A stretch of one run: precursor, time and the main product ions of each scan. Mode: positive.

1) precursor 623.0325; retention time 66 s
Tall (25-100%): 393.9686	475.9991	477.9932	496.0065	540.0087	558.0200	623.0327. Medium (5-25%): 371.9645	413.9798.

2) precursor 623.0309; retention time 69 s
Tall (25-100%): 393.9703	413.9749	415.9697	475.9922	477.9854	540.0128	558.0328	623.0306. Medium (5-25%): 455.9993.

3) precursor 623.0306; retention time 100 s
Tall (25-100%): 475.9932	477.9899	540.0063	558.0276	623.0333. Medium (5-25%): 393.9655.

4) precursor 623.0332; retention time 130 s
Tall (25-100%): 540.0092	558.0179	623.0356. Medium (5-25%): 331.9567	413.9806.

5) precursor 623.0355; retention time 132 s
Tall (25-100%): 413.9785	540.0111	558.0179	623.0295.

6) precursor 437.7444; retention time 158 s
Tall (25-100%): 70.0601	127.0823	129.0984	155.0788	244.1300	283.1763	380.2302. Medium (5-25%): 98.0558	126.0511	128.0889	130.0475	130.1023	147.0733	186.1210	195.1142	252.1349	269.1609	284.1816	311.1760	312.1736	360.7056	381.2344	429.2535. Short (0-5%): 71.0646	84.0746	156.0837	167.1187	188.1271.

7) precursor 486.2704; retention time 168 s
Tall (25-100%): 70.0601	126.0509	127.0829	129.0993	155.0792	186.1229	244.1280	283.1758	380.2306. Medium (5-25%): 98.0562	127.0545	128.0870	147.0746	156.0838	167.1162	195.1113	245.1293	252.1360	284.1837	312.1798	349.1860	381.2330	477.2773. Short (0-5%): 227.1040	372.2199	409.2336	478.2908.

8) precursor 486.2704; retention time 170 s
Tall (25-100%): 70.0609	98.0557	126.0516	127.0834	155.0797	186.1202	244.1303	283.1781	380.2292. Medium (5-25%): 71.0640	129.0988	147.0744	151.1196	156.0809	167.1166	195.1122	196.1160	245.1323	252.1399	284.1795	312.1784	372.2227	381.2314	477.2837. Short (0-5%): 227.1045.

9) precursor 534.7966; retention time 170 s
Tall (25-100%): 70.0595	98.0555	127.0828	155.0792	244.1288	252.1332	283.1772	380.2302. Medium (5-25%): 126.0526	128.0911	129.0997	147.0700	156.0814	167.1170	186.1211	195.1094	245.1280	292.1637	312.1811	349.1873	360.7065	361.2179	372.2310	381.2361	409.2344	477.2773	478.2895	526.2993.

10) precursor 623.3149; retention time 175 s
Tall (25-100%): 84.0392	101.0669	127.0813	155.0815	276.1359	393.9661	413.9742	475.9886	477.9827	508.3049	540.0168	558.0217.

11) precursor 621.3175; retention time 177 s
Tall (25-100%): 70.0604	110.0703	155.0773	455.9891	477.9860	540.0088	558.0197.

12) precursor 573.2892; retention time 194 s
Tall (25-100%): 133.0577	244.0922	327.1301	345.1424. Medium (5-25%): 70.0597	84.0407	86.0939	88.0333	112.1085	116.0657	187.1423	216.0981	226.0815	227.0611	240.0965	245.0943	264.0938	282.1078	292.0967	293.0706	301.1158	310.1059	317.1437	323.1733	328.1299	412.2154	440.2140. Short (0-5%): 346.1517.

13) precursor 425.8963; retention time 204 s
Tall (25-100%): 70.0599	84.0392	110.0684	112.0839	197.1273	215.1372	381.2275	399.2359. Medium (5-25%): 72.0756	86.0918	111.0706	115.0816	129.0644	199.1083	211.1552	221.1040	225.1257	227.1028	249.0966	253.1664	267.1048	270.1924	353.2384	356.1496	371.2395	378.1388	382.2286	396.1510.

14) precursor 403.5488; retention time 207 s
Tall (25-100%): 86.0917	136.0731	201.1222. Medium (5-25%): 70.0601	84.0396	84.0763	87.0504	110.0674	112.0840	115.0831	119.0449	120.0621	129.1015	130.0445	136.0365	157.1059	171.0732	173.1267	202.1271	217.0814	235.1103	270.1699	314.6763	337.7059	357.2292	373.7004	374.1938	381.2393.

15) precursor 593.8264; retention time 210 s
Tall (25-100%): 72.0755	84.0401	84.0757	86.0915	101.0658	102.0505	118.0832	129.0993	183.1109	229.1179	230.1146	242.1490	406.7426	483.3273. Medium (5-25%): 171.1127	195.0768	197.1630	212.1022	299.2048	312.1291	342.2508	357.1786	370.2476	383.7369	397.7293	406.2422	455.3387	456.3355.

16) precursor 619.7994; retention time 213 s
Tall (25-100%): 136.0733	187.1046	540.0111. Medium (5-25%): 70.0602	86.0937	142.0818	215.0957	216.1013	311.1719	379.1635	393.9731.

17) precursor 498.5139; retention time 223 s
Tall (25-100%): 84.0766	86.0915	120.0775	129.0988	173.1266	466.2410. Medium (5-25%): 70.0602	130.1040	155.1170	158.0887	159.0842	174.1298	175.1161	182.1293	185.0904	187.0718	200.1412	201.1232	213.0856	240.1349	242.0765	245.0740	342.1312	386.2017	414.2008	429.2483	457.2401	467.2516.

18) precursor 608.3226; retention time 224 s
Tall (25-100%): 129.0996	130.0474	147.0743	159.0898	173.1262	234.1081. Medium (5-25%): 70.0598	84.0757	86.0911	136.0726	160.0949	167.0796	169.1310	170.0451	185.0929	197.1285	199.0719	201.1224	217.0790	235.1089	272.1223	284.1568	298.1527	315.1840	387.2041	400.2191	430.2271	468.2504.

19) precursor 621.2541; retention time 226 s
Tall (25-100%): 159.0906	540.0078. Medium (5-25%): 129.0981	130.0641	132.0831	160.0929	175.0674	201.1230	244.0956	302.1156.

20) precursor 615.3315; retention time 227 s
Tall (25-100%): 129.1008	159.0887	173.1264	234.1071. Medium (5-25%): 70.0579	84.0407	105.0621	120.0788	130.0460	147.0743	160.0937	169.1331	170.0574	174.1251	197.1265	199.0701	201.1236	216.1021	217.0817	250.1208	284.1584	298.1524	299.1632	315.1800	365.1861	431.2295	482.2547	600.3168.

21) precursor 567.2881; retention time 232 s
Tall (25-100%): 110.0679	120.0772	136.0725	215.1375. Medium (5-25%): 70.0597	86.0932	93.0383	102.0502	111.0703	121.0811	129.0973	172.0637	243.1355	278.1137	283.1490	356.1437. Short (0-5%): 169.1322	216.1428	407.1528	492.3019.

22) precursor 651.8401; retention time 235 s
Tall (25-100%): 84.0760	129.0996	173.1265. Medium (5-25%): 70.0601	72.0753	86.0920	130.0826	130.1040	147.1099	155.1152	159.0733	185.0901	185.1620	187.0703	200.1377	201.1240	209.0916	213.0858	240.1332	244.1275	258.1073	261.1560	269.1231	342.1324	355.1628	386.2025	457.2426	470.2292.

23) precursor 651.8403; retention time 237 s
Tall (25-100%): 84.0759	129.0991	173.1264. Medium (5-25%): 70.0606	86.0920	130.1022	147.1100	159.0752	185.0906	187.0689	200.1396	201.1217	213.0872	240.1365	258.1093	261.1571	284.1250	342.1302	355.1606	386.2086	457.2425	470.2235	569.2924. Short (0-5%): 155.1161	226.1169	244.1297	528.2845	540.2794.

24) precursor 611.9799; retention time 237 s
Tall (25-100%): 84.0762	120.0773	129.0984	166.0838	173.1282	201.1247	223.1070	386.2052. Medium (5-25%): 70.0600	86.0915	174.1306	177.1004	185.0896	200.1383	213.0871	240.1343	258.1109	258.1442	315.1668	342.1283	412.2172	429.2460	457.2406	470.2277	471.2976	569.2966	570.3002	586.3226.

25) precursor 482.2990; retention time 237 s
Tall (25-100%): 143.1158	169.1308	197.1268. Medium (5-25%): 70.0600	86.0906	116.0672	129.0986	170.1358	171.1112	215.1384	268.1668	269.1662	312.1899. Short (0-5%): 198.1320.

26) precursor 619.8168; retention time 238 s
Tall (25-100%): 84.0753	129.0990	133.0571	173.1270	213.0850. Medium (5-25%): 70.0601	86.0916	102.0515	120.0776	130.1017	185.0911	187.0698	200.1380	201.1222	227.0667	240.1324	244.0940	258.1084	315.1668	342.1291	386.2019	429.2475	457.2418	470.2245	471.2944	528.2820	569.2927	586.3212.

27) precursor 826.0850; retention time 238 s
Tall (25-100%): 84.0754	129.0986	173.1262	200.1382	201.1202	258.1103	470.2278. Medium (5-25%): 86.0912	133.0573	187.0674	213.0844	240.1334	272.1577	315.1653	342.1325	343.1364	373.1783	457.2454	471.2935	529.2781	586.3212	640.3362	648.8381	657.3552	728.3890	729.3976	762.8987	826.0872.

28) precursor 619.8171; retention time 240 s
Tall (25-100%): 84.0760	129.0995	133.0577	173.1268	213.0860. Medium (5-25%): 70.0598	84.0394	86.0918	87.0500	102.0504	120.0773	130.1031	185.0916	187.0698	200.1384	201.1214	227.0661	240.1328	244.0918	258.1086	287.1503	342.1309	386.2036	429.2460	457.2430	470.2245	569.2952	586.3171.

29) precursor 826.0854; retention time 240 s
Tall (25-100%): 84.0758	129.0991	173.1270	200.1389	201.1220. Medium (5-25%): 86.0916	187.0708	213.0858	228.1354	240.1335	258.1093	272.1600	284.1217	329.1467	342.1307	386.2034	457.2401	470.2273	471.2248	471.2922	528.2771	586.3190	648.8376	657.3569	728.3925	729.3965	798.3659	826.0777.

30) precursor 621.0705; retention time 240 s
Tall (25-100%): 84.0759	129.0991	133.0581	173.1264	201.1224	213.0864. Medium (5-25%): 70.0597	84.0400	86.0913	87.0512	102.0509	120.0779	155.1164	185.0896	187.0695	200.1385	227.0664	228.1340	240.1339	244.0932	258.1085	342.1292	386.2041	429.2449	457.2403	470.2267	471.2953	586.3221.

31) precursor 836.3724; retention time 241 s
Tall (25-100%): 185.0913	316.1872	339.1671	403.2249	453.2099	582.2488. Medium (5-25%): 70.0584	86.0934	157.0961	201.1240	219.1295	226.0810	244.0909	272.1244	298.1737	311.1721	317.1871	329.1140	345.1433	359.1207	408.1855	458.1828	472.2066	474.1803	680.2482	681.2592	697.2779	796.3336.

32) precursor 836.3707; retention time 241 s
Tall (25-100%): 185.0907	219.1337	316.1870	582.2524. Medium (5-25%): 86.0909	157.0944	186.0894	216.0963	228.1343	244.0912	311.1695	317.1855	328.1118	339.1694	341.1079	345.1427	359.1150	391.1681	403.2135	408.1894	425.2087	453.2081	454.2019	583.2568	680.2473	697.2761	698.2789	796.3405.

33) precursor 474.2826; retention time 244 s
Tall (25-100%): 84.0766	86.0913	102.0512	120.0771	129.0993	201.0863. Medium (5-25%): 84.0391	90.0500	110.0695	141.0973	155.0779	157.1282	171.1124	177.1007	182.1266	185.1258	185.1626	186.1280	186.1672	202.0877	205.0961	213.1632	228.1665	229.1666	231.1497	242.1475	361.2235	370.2448.

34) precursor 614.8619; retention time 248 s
Tall (25-100%): 187.1059. Medium (5-25%): 70.0602	84.0735	86.0921	129.0995	173.1227	184.0706	188.1096	230.1478	529.3007. Short (0-5%): 197.1242	201.1238	228.1316	273.1246	300.1532	527.3141.

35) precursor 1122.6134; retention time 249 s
Tall (25-100%): 328.1628	496.2530	514.2888	609.3375. Medium (5-25%): 214.1194	217.1193	255.1433	282.1788	283.1344	298.1739	304.1530	396.2240	495.2881	497.2643	515.2888	516.3093	581.3444	592.3097	593.3167	610.3388	611.3467	627.3753	795.4586	819.4619	906.5005	907.5118	909.5057	1122.6130.

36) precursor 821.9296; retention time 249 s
Tall (25-100%): 129.0989	272.1704. Medium (5-25%): 70.0601	84.0765	173.1262	175.1167	200.1390	201.1227	240.1335	255.1443	258.1071	273.1729. Short (0-5%): 86.0918	213.0861	457.2442	470.2241.

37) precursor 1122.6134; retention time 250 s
Tall (25-100%): 496.2563	514.2882	609.3334	610.3330. Medium (5-25%): 211.1452	214.1189	217.1129	272.1718	282.1813	283.1359	298.1768	304.1457	328.1628	354.1822	396.2296	468.2559	497.2521	510.2656	515.3004	579.3452	581.3417	592.3124	627.3735	795.4573	906.5006	907.4920	908.5158	1122.6083.

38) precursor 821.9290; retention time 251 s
Tall (25-100%): 129.0990	173.1259	272.1717. Medium (5-25%): 84.0763	115.0816	175.1144	185.0918	187.0676	200.1417	201.1189	213.0869	240.1322	255.1472	258.1056	273.1802	457.2482	470.2299. Short (0-5%): 70.0604	86.0905.

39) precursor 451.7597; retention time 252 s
Tall (25-100%): 86.0919	173.1268	237.1337	254.1602. Medium (5-25%): 70.0600	113.0679	115.0822	120.0774	128.1042	174.1293	185.1006	194.1299	195.1116	201.1232	212.1386	259.1545	302.1718	373.2351	384.2035	401.2301. Short (0-5%): 87.0515	205.1172	217.1339	245.1310	255.1640	356.2078	374.2421.

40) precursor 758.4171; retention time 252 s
Tall (25-100%): 187.1061. Medium (5-25%): 70.0607	86.0911	173.0903	188.1107	201.0868	288.1561	357.1428. Short (0-5%): 300.1538	628.3690.

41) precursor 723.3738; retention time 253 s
Tall (25-100%): 86.0914	185.1631	187.1058	213.1592	386.1656. Medium (5-25%): 70.0599	72.0760	129.0988	136.0735	145.0569	155.0806	173.1255	185.0903	186.1679	202.0813	205.1014	240.1321	242.1139	281.1277	285.1212	288.1558	342.1419	368.1564	389.2404	499.1962	517.2142	629.3383	629.8424.

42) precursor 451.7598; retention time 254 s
Tall (25-100%): 86.0912	173.1263	237.1323	254.1628	302.1717. Medium (5-25%): 70.0601	72.0770	87.0495	112.0832	113.0665	115.0833	120.0790	128.1049	157.1017	174.1277	185.1001	195.1118	201.1232	205.1157	212.1370	259.1553	332.1671	356.2087	373.2377	384.2061	401.2303	402.2292	449.2456.

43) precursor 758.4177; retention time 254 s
Tall (25-100%): 187.1066. Medium (5-25%): 70.0585	86.0905	188.1089	201.0858	213.1595	215.1403	288.1548	300.1566	357.1467	527.3205. Short (0-5%): 173.0914	270.1458	339.1310	371.1896	389.2028	434.2001	703.3597.

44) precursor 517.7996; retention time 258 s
Tall (25-100%): 84.0388	102.0513	120.0774	129.0990	173.1265	201.0852	201.1215. Medium (5-25%): 72.0754	84.0764	86.0933	90.0499	103.0512	121.0809	155.0807	174.1307	177.1005	182.1280	185.1265	205.0970	228.1349	228.1678	242.1463	249.1224	281.1971	300.1956	370.2468	481.3134	499.3196.

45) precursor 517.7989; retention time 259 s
Tall (25-100%): 84.0398	84.0764	102.0505	120.0775	129.0995	173.1267	201.0857	201.1216. Medium (5-25%): 86.0922	90.0505	103.0499	121.0807	155.0804	157.1300	174.1289	177.1003	185.1270	186.1263	205.0950	228.1329	228.1707	231.1485	242.1503	299.2072	300.1924	370.2455	481.3174	499.3243.

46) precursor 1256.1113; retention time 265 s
Tall (25-100%): 226.1172	341.1822. Medium (5-25%): 227.1153	324.1552	342.1844	355.1658	504.2458	505.2410	565.3053	714.3827	715.3858	728.3544	1004.4913	1068.5370	1069.5282	1086.0299	1087.0215	1246.5848	1256.0999. Short (0-5%): 198.1203	228.1321	244.1209	374.2130	389.1796	599.3206	700.3558	898.9226	953.4781.

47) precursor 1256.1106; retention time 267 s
Tall (25-100%): 226.1181	341.1810. Medium (5-25%): 211.1389	214.1308	324.1592	342.1826	355.1617	374.2203	504.2527	565.3048	599.3121	714.3824	715.3802	728.3614	729.3625	1068.5421	1069.5372	1072.5347	1085.5092	1198.5660	1246.5656	1247.5839	1256.1046.

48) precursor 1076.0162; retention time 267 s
Tall (25-100%): 226.1176	341.1815. Medium (5-25%): 70.0597	101.0709	115.0827	136.0720	183.1512	198.1220	211.1383	227.1171	233.1252	244.1299	278.1149	324.1550	342.1867	355.1597	356.1723	389.1794	413.1832	446.2056	565.2960	714.3788	728.3646	862.4070	886.3766	1068.5649. Short (0-5%): 600.3303	666.2852.

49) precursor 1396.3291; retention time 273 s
Tall (25-100%): 204.0853	274.0925	292.1037	366.1422. Medium (5-25%): 126.0516	138.0511	168.0648	186.0755	205.0896	234.1081	275.0925	293.1056	310.1154	367.1481	407.1583	454.1559	455.1644	657.2356	803.2902	804.2939	1364.7312. Short (0-5%): 139.0538	658.2457.

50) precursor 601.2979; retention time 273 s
Tall (25-100%): 86.0907	116.0665	259.1085	288.1352	316.1295	373.1513. Medium (5-25%): 129.0997	159.0905	200.1365	229.1158	231.1116	245.0778	260.1119	271.1111	289.1370	290.1108	317.1330	328.1230	345.1556	346.1625	374.1539	384.1989	458.2348.

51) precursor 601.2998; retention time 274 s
Tall (25-100%): 70.0588	84.0765	86.0921	116.0682	129.0993	231.1130	259.1075	288.1324	316.1309	345.1558. Medium (5-25%): 120.0759	143.1139	173.1272	200.1389	201.1239	213.0867	229.1523	232.1155	243.1094	254.1606	260.1158	289.1355	315.1646	317.1313	373.1469	374.1523	458.2452	532.3273.

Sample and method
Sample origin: Homo sapiens
Mass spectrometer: maXis
Study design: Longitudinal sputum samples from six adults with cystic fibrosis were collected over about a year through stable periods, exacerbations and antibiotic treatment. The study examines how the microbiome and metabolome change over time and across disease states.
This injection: extract: ethyl acetate and methanol; clinical group: cystic fibrosis; material: sputum; method: Bruker maXis Impact II, C18 reversed-phase LC-MS/MS
Title: Longitudinal CF Sputum Samples
MassIVE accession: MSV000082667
